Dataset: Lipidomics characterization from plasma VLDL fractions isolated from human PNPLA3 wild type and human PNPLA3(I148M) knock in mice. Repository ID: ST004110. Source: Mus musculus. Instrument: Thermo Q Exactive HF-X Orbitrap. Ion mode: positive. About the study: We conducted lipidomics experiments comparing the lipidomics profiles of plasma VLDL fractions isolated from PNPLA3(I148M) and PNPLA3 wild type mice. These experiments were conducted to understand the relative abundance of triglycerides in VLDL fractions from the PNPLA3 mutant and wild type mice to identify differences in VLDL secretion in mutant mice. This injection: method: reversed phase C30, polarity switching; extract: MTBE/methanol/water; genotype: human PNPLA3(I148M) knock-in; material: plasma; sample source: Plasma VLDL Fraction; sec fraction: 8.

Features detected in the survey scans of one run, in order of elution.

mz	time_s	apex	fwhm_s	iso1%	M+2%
329.2447	1327	1.3e5	18	-	-
209.1649	1327	2.0e5	82	-	-
329.1572	1327	1.4e5	3	-	-
304.1211	1327	1.4e5	16	-	-
245.1608	1327	1.2e5	5	-	-
766.7174	1328	2.6e5	43	-	-
310.1120	1328	1.5e5	11	-	-
279.1578	1329	1.7e5	25	-	-
224.8418	1330	1.5e5	23	-	-
222.1347	1330	1.4e5	5	-	-
295.1513	1331	1.2e5	12	-	-
1098.0904	1332	1.8e5	16	-	-
689.6432	1332	1.2e5	11	-	-
852.8023	1333	2.5e5	8	-	-
853.8061	1333	2.1e5	4	-	-
859.7617	1333	1.7e5	60	-	-
378.3213	1333	1.7e5	18	-	-
791.6901	1334	1.7e5	23	-	-
240.1080	1334	1.6e5	18	-	-
372.2802	1334	1.4e5	8	-	-
264.1811	1334	1.2e5	7	-	-
646.6694	1334	1.1e5	4	-	-
206.1330	1334	1.1e5	5	-	-
761.6713	1334	2.7e5	86	-	-
686.4396	1334	2.0e5	89	-	-
533.5409	1334	2.0e5	24	-	-
335.2188	1334	1.4e5	11	-	-
327.2019	1334	1.2e5	11	-	-
204.1343	1334	1.1e5	9	-	-
278.1600	1335	1.9e5	90	-	-
349.2347	1335	1.2e5	5	-	-
360.3237	1336	1.9e5	80	-	-
229.1913	1336	1.6e5	6	-	-
258.1561	1336	1.2e5	8	-	-
496.3848	1337	1.7e5	51	-	-
301.1261	1337	1.6e5	59	-	-
270.1560	1337	1.3e5	17	-	-
380.2774	1337	1.3e5	7	-	-
268.1021	1338	2.7e5	250	-	-
563.5337	1338	1.8e5	22	-	-
591.5651	1338	1.3e5	18	-	-
368.3158	1338	1.2e5	22	-	-
837.5912	1338	1.2e5	4	-	-
345.1885	1339	1.9e5	92	-	-
408.3323	1340	1.7e5	72	-	-
211.1442	1340	1.5e5	11	-	-
323.1825	1340	1.4e5	9	-	-
276.1569	1340	1.3e5	17	-	-
269.1222	1340	9.9e4	7	-	-
421.3518	1341	2.3e5	185	-	-
263.0815	1341	1.8e5	49	-	-
1099.0926	1341	1.8e5	15	-	-
311.1448	1341	1.5e5	32	-	-
217.1198	1341	1.5e5	49	-	-
240.1530	1341	1.4e5	9	-	-
1155.1576	1341	1.3e5	5	-	-
994.0709	1341	1.2e5	5	-	-
769.6929	1341	2.2e5	24	-	-
320.2559	1341	2.0e5	76	-	-
229.1048	1341	1.6e5	39	-	-
830.7099	1341	1.5e5	24	-	-
228.1456	1341	1.4e5	15	-	-
357.1518	1341	1.3e5	10	-	-
242.1246	1341	1.2e5	7	-	-
245.1609	1341	1.0e5	8	-	-
325.2599	1342	1.6e5	6	-	-
701.7292	1342	1.6e5	12	-	-
381.3404	1342	1.6e5	15	-	-
725.6880	1343	2.0e5	77	-	-
1071.9399	1343	1.7e5	22	-	-
911.7756	1343	1.6e5	6	-	-
252.1810	1343	1.3e5	15	-	-
201.1235	1344	1.4e5	11	-	-
743.6779	1345	2.2e5	88	-	-
406.2930	1345	2.1e5	91	-	-
798.7203	1345	1.5e5	17	-	-
245.1361	1345	1.5e5	25	-	-
1043.0309	1346	1.7e5	32	-	-
275.1466	1346	1.5e5	10	-	-
409.3719	1346	1.3e5	8	-	-
393.3326	1347	3.3e5	69	-	-
787.6876	1347	2.2e5	68	-	-
210.0986	1347	1.9e5	73	-	-
729.7591	1347	1.5e5	11	-	-
312.2024	1347	1.2e5	7	-	-
765.7199	1348	2.1e5	61	-	-
272.1856	1348	1.6e5	74	-	-
288.1301	1348	1.4e5	16	-	-
993.0683	1348	2.0e5	32	-	-
740.5786	1348	1.7e5	17	-	-
801.4948	1348	1.6e5	70	-	-
222.1346	1348	1.4e5	11	-	-
357.1517	1348	1.3e5	8	-	-
212.1396	1348	1.3e5	5	-	-
309.2034	1348	1.1e5	6	-	-
770.6893	1349	3.2e5	91	-	-
673.6972	1349	2.5e5	55	-	-
340.3323	1349	2.2e5	83	-	-
739.7040	1349	1.8e5	76	-	-
279.1578	1349	1.6e5	20	-	-
267.1436	1349	1.5e5	25	-	-
773.7864	1349	1.4e5	11	-	-
249.1333	1349	1.3e5	6	-	-
584.4740	1349	1.3e5	22	-	-
293.1969	1349	1.3e5	11	-	-
216.1594	1349	1.0e5	10	-	-
215.1755	1350	2.1e5	92	-	-
325.2599	1350	1.8e5	9	-	-
242.1248	1350	1.3e5	10	-	-
248.1120	1351	2.1e5	71	-	-
297.1670	1351	2.1e5	33	-	-
547.2889	1351	1.6e5	38	-	-
354.2851	1351	1.5e5	22	-	-
275.1466	1351	1.5e5	4	-	-
215.1391	1351	1.3e5	6	-	-
263.1116	1351	1.3e5	24	-	-
208.1696	1351	1.2e5	16	-	-
437.1934	1352	2.6e5	88	-	-
356.2853	1352	2.1e5	90	-	-
311.2557	1352	1.8e5	90	-	-
494.4770	1352	1.5e5	8	-	-
735.6382	1352	1.5e5	14	-	-
323.1825	1352	1.4e5	16	-	-
414.2698	1352	1.3e5	17	-	-
230.1752	1352	1.2e5	16	-	-
524.3674	1353	2.1e5	60	-	-
225.2074	1353	1.5e5	14	-	-
327.1777	1353	1.2e5	10	-	-
906.8493	1354	2.6e5	6	-	-
331.2092	1354	2.0e5	39	-	-
243.1565	1354	2.0e5	17	-	-
466.3763	1354	1.6e5	39	-	-
702.5381	1354	1.2e5	8	-	-
746.6604	1355	3.0e5	184	-	-
265.1268	1355	2.6e5	69	-	-
378.3211	1355	1.6e5	11	-	-
293.2088	1355	1.5e5	14	-	-
252.1452	1355	1.3e5	10	-	-
444.3237	1355	2.3e5	90	-	-
210.0850	1355	2.0e5	77	-	-
740.7023	1355	1.9e5	60	-	-
320.2559	1355	1.8e5	10	-	-
757.6934	1355	1.7e5	30	-	-
325.1984	1355	1.6e5	36	-	-
258.1562	1355	1.5e5	10	-	-
224.1498	1355	1.5e5	16	-	-
444.1864	1355	1.5e5	11	-	-
392.2878	1355	1.3e5	10	-	-
371.1019	1355	1.2e5	8	-	-
266.1728	1356	3.1e5	88	-	-
262.0503	1356	2.0e5	68	-	-
365.1923	1356	1.9e5	13	-	-
830.7102	1356	1.9e5	14	-	-
549.5381	1356	1.8e5	74	-	-
969.8900	1356	1.7e5	33	-	-
815.7169	1356	1.3e5	9	-	-
293.1723	1356	1.3e5	10	-	-
245.1361	1356	1.2e5	9	-	-
483.2720	1357	2.1e5	66	-	-
267.1567	1357	2.1e5	90	-	-
311.1827	1357	1.6e5	40	-	-
701.7301	1357	1.6e5	4	-	-
266.2226	1357	1.5e5	12	-	-
304.1211	1357	1.5e5	9	-	-
213.1711	1357	1.5e5	12	-	-
204.1240	1357	1.4e5	30	-	-
453.3977	1357	1.4e5	15	-	-
204.1595	1358	1.7e5	91	-	-
257.1144	1358	1.3e5	5	-	-
207.0852	1359	3.2e5	203	-	-
409.1982	1359	2.3e5	90	-	-
329.1935	1359	1.8e5	85	-	-
268.1398	1359	1.6e5	46	-	-
367.1341	1359	1.4e5	5	-	-
238.1914	1359	1.3e5	9	-	-
309.2035	1359	1.2e5	8	-	-
335.2192	1359	1.2e5	7	-	-
421.3646	1360	1.8e5	8	-	-
309.1671	1360	1.3e5	7	-	-
814.7149	1361	2.4e5	88	-	-
227.1871	1361	1.9e5	9	-	-
469.3933	1361	1.9e5	23	-	-
337.2342	1361	1.7e5	87	-	-
216.1457	1361	1.7e5	17	-	-
271.1764	1361	1.5e5	24	-	-
1050.1347	1361	1.2e5	6	-	-
551.2408	1362	3.2e5	88	-	-
457.2773	1362	1.8e5	6	-	-
407.3345	1362	1.6e5	36	-	-
273.1312	1362	1.4e5	7	-	-
355.2453	1362	1.3e5	5	-	-
341.2298	1362	1.1e5	9	-	-
252.1086	1362	1.1e5	9	-	-
965.0368	1362	1.7e5	26	-	-
263.1867	1362	1.3e5	8	-	-
1154.1539	1363	1.9e5	9	-	-
249.1330	1363	1.7e5	9	-	-
207.1493	1363	1.5e5	27	-	-
665.5995	1364	2.9e5	164	-	-
1071.9401	1364	2.5e5	17	-	-
430.3643	1364	2.0e5	109	-	-
329.1570	1364	1.7e5	30	-	-
876.7598	1364	1.5e5	9	-	-
272.9697	1365	2.5e5	147	-	-
859.7615	1365	1.9e5	17	-	-
432.2806	1365	1.9e5	92	-	-
565.5378	1365	1.9e5	13	-	-
791.6900	1365	1.7e5	41	-	-
335.9782	1365	1.7e5	80	-	-
267.2066	1366	2.4e5	9	-	-
537.5058	1366	2.3e5	19	-	-
286.2376	1366	2.3e5	118	-	-
279.1584	1366	2.2e5	11	-	-
291.2538	1366	2.1e5	120	-	-
696.6073	1366	2.1e5	4	-	-
408.3323	1366	2.0e5	63	-	-
371.1018	1366	2.0e5	6	-	-
1127.1243	1366	2.0e5	54	-	-
466.4056	1366	1.9e5	7	-	-
222.1714	1366	1.9e5	20	-	-
577.5706	1366	1.8e5	11	-	-
214.1802	1366	1.8e5	98	-	-
276.1569	1366	1.8e5	7	-	-
730.6580	1366	1.7e5	41	-	-
327.3012	1366	1.7e5	9	-	-
315.1223	1366	1.6e5	3	-	-
212.1587	1366	1.5e5	26	-	-
363.3103	1367	3.3e5	339	-	-
668.6175	1367	3.3e5	8	-	-
505.5095	1367	3.2e5	16	-	-
371.3155	1367	3.2e5	7	-	-
717.6141	1367	3.1e5	91	-	-
637.6246	1367	2.8e5	23	-	-
995.9868	1367	2.8e5	4	-	-
549.4816	1367	2.7e5	13	-	-
313.9962	1367	2.6e5	45	-	-
306.3002	1367	2.2e5	5	-	-
561.5723	1367	2.2e5	17	-	-
343.1540	1367	2.2e5	5	-	-
212.1393	1367	2.1e5	12	-	-
328.2846	1367	2.1e5	11	-	-
209.1649	1367	2.0e5	33	-	-
217.1198	1367	2.0e5	42	-	-
638.6278	1367	2.0e5	82	-	-
313.1982	1367	1.9e5	4	-	-
361.0335	1367	1.9e5	22	-	-
456.3798	1367	1.8e5	4	-	-
396.3563	1367	1.8e5	11	-	-
337.1602	1367	1.8e5	11	-	-
214.2166	1367	1.7e5	19	-	-
201.0758	1367	1.7e5	7	-	-
716.6316	1367	1.6e5	5	-	-
757.6935	1367	1.5e5	11	-	-
277.2022	1367	1.5e5	18	-	-
224.8414	1368	3.2e5	8	-	-
261.2576	1368	3.2e5	4	-	-
420.3322	1368	2.9e5	10	-	-
221.2263	1368	2.7e5	3	-	-
669.6286	1368	2.7e5	19	-	-
205.1951	1368	2.6e5	4	-	-
235.1302	1368	2.5e5	124	-	-
717.7256	1368	2.3e5	5	-	-
321.2643	1368	2.2e5	46	-	-
329.2447	1368	2.1e5	25	-	-
360.1807	1368	2.0e5	5	-	-
533.5413	1368	2.0e5	15	-	-
283.1871	1368	1.8e5	28	-	-
364.3050	1368	1.8e5	26	-	-
745.7552	1368	1.7e5	23	-	-
295.1763	1368	1.7e5	6	-	-
245.1608	1368	1.7e5	20	-	-
240.1530	1368	1.4e5	22	-	-
446.3422	1368	1.4e5	19	-	-
481.4438	1369	3.2e5	5	-	-
319.2843	1369	3.2e5	22	-	-
1071.0617	1369	3.1e5	47	-	-
211.1805	1369	2.9e5	238	-	-
964.9109	1369	2.7e5	241	-	-
384.3473	1369	2.6e5	11	-	-
1126.1215	1369	2.5e5	182	-	-
266.1475	1369	2.3e5	155	-	-
453.3253	1369	2.2e5	141	-	-
254.1611	1369	2.0e5	19	-	-
313.2881	1369	1.9e5	4	-	-
477.4784	1369	1.9e5	61	-	-
577.5128	1369	1.9e5	11	-	-
452.3581	1369	1.9e5	50	-	-
224.1589	1369	1.7e5	13	-	-
211.1441	1369	1.6e5	10	-	-
301.4893	1369	1.4e5	5	-	-
293.1970	1369	1.3e5	10	-	-
230.1751	1369	1.3e5	16	-	-
294.1551	1369	3.1e5	21	-	-
475.3935	1369	2.2e5	121	-	-
246.1203	1369	2.2e5	158	-	-
208.1696	1369	1.9e5	7	-	-
404.3313	1369	1.5e5	7	-	-
299.1181	1369	1.5e5	8	-	-
309.1534	1369	1.4e5	7	-	-
332.1490	1370	3.3e5	9	-	-
510.4050	1370	3.1e5	18	-	-
438.2278	1370	2.6e5	190	-	-
509.4747	1370	2.3e5	25	-	-
253.1910	1370	1.5e5	7	-	-
714.6592	1370	1.4e5	9	-	-
208.1446	1370	1.2e5	5	-	-
1072.9419	1371	1.4e5	6	-	-
752.5215	1372	2.8e5	60	-	-
309.1305	1372	2.6e5	151	-	-
875.7561	1372	2.1e5	163	-	-
785.6882	1373	2.6e5	172	-	-
1049.1320	1374	2.0e5	8	-	-
447.3454	1374	1.3e5	4	-	-
393.2974	1374	1.2e5	5	-	-
1043.0301	1375	2.0e5	61	-	-
249.1564	1375	1.8e5	25	-	-
466.3765	1375	1.8e5	10	-	-
284.1971	1375	1.5e5	7	-	-
563.5343	1375	1.4e5	9	-	-
252.1087	1375	1.2e5	10	-	-
337.1045	1376	3.3e5	148	-	-
271.1765	1376	1.6e5	15	-	-
251.1252	1376	1.4e5	32	-	-
225.2074	1377	1.6e5	19	-	-
294.1482	1377	1.5e5	8	-	-
365.1922	1377	1.3e5	8	-	-
235.1174	1377	1.3e5	6	-	-
252.1453	1377	1.3e5	4	-	-
739.7043	1377	1.1e5	7	-	-
743.6782	1378	1.9e5	9	-	-
524.3675	1378	1.9e5	35	-	-
573.9010	1378	1.8e5	9	-	-
357.1519	1378	1.7e5	19	-	-
444.1866	1378	1.2e5	9	-	-
966.0409	1378	1.2e5	13	-	-
279.1439	1379	2.1e5	73	-	-
378.3211	1379	2.0e5	40	-	-
740.5785	1379	1.7e5	10	-	-
270.1559	1379	1.6e5	7	-	-
266.2228	1379	1.5e5	9	-	-
341.2299	1379	1.4e5	19	-	-
442.3297	1379	1.4e5	7	-	-
343.2243	1380	2.4e5	148	-	-
269.2108	1380	1.3e5	9	-	-
666.6024	1380	1.2e5	7	-	-
214.1802	1381	1.6e5	24	-	-
216.1457	1381	1.4e5	19	-	-
600.4686	1381	1.4e5	14	-	-
243.1704	1381	1.3e5	6	-	-
937.0053	1382	1.6e5	15	-	-
309.1673	1382	1.5e5	11	-	-
224.1501	1382	1.4e5	12	-	-
313.1984	1382	1.3e5	11	-	-
571.4618	1383	1.8e5	33	-	-
752.6371	1383	1.4e5	6	-	-
228.1457	1383	1.4e5	16	-	-
263.2230	1383	1.1e5	6	-	-
365.2291	1383	1.1e5	6	-	-
814.7151	1384	2.6e5	144	-	-
207.1493	1384	1.5e5	5	-	-
1022.1030	1384	1.4e5	13	-	-
1154.1528	1384	1.4e5	13	-	-
290.2338	1385	3.0e5	413	-	-
409.1984	1385	2.7e5	69	-	-
658.5107	1385	2.0e5	26	-	-
908.8646	1385	1.9e5	9	-	-
265.1269	1385	2.5e5	150	-	-
222.1347	1385	1.7e5	17	-	-
293.2086	1385	1.4e5	5	-	-
547.2890	1386	1.6e5	6	-	-
321.2644	1386	1.5e5	19	-	-
447.3451	1386	1.4e5	12	-	-
432.2806	1388	2.1e5	52	-	-
740.7018	1388	2.1e5	51	-	-
757.6932	1388	1.5e5	11	-	-
212.1395	1388	1.5e5	23	-	-
739.7044	1388	1.5e5	5	-	-
249.1330	1388	1.4e5	11	-	-
263.1116	1388	1.3e5	14	-	-
686.4397	1389	2.0e5	54	-	-
211.1441	1389	1.5e5	28	-	-
393.2978	1389	1.3e5	10	-	-
320.2559	1390	2.0e5	133	-	-
329.1570	1390	1.9e5	70	-	-
279.1576	1390	1.9e5	13	-	-
309.1533	1390	1.5e5	32	-	-
206.1330	1390	1.4e5	10	-	-
494.4768	1390	1.3e5	9	-	-
238.1162	1390	1.3e5	6	-	-
563.5346	1390	1.1e5	8	-	-
261.1962	1391	2.3e5	96	-	-
278.2690	1391	1.6e5	26	-	-
270.1559	1391	1.5e5	7	-	-
859.7615	1391	1.4e5	11	-	-
689.6437	1391	1.3e5	8	-	-
993.0682	1392	2.0e5	72	-	-
210.0850	1392	2.0e5	73	-	-
339.2504	1392	1.3e5	8	-	-
466.3762	1392	1.3e5	15	-	-
769.6920	1392	2.1e5	10	-	-
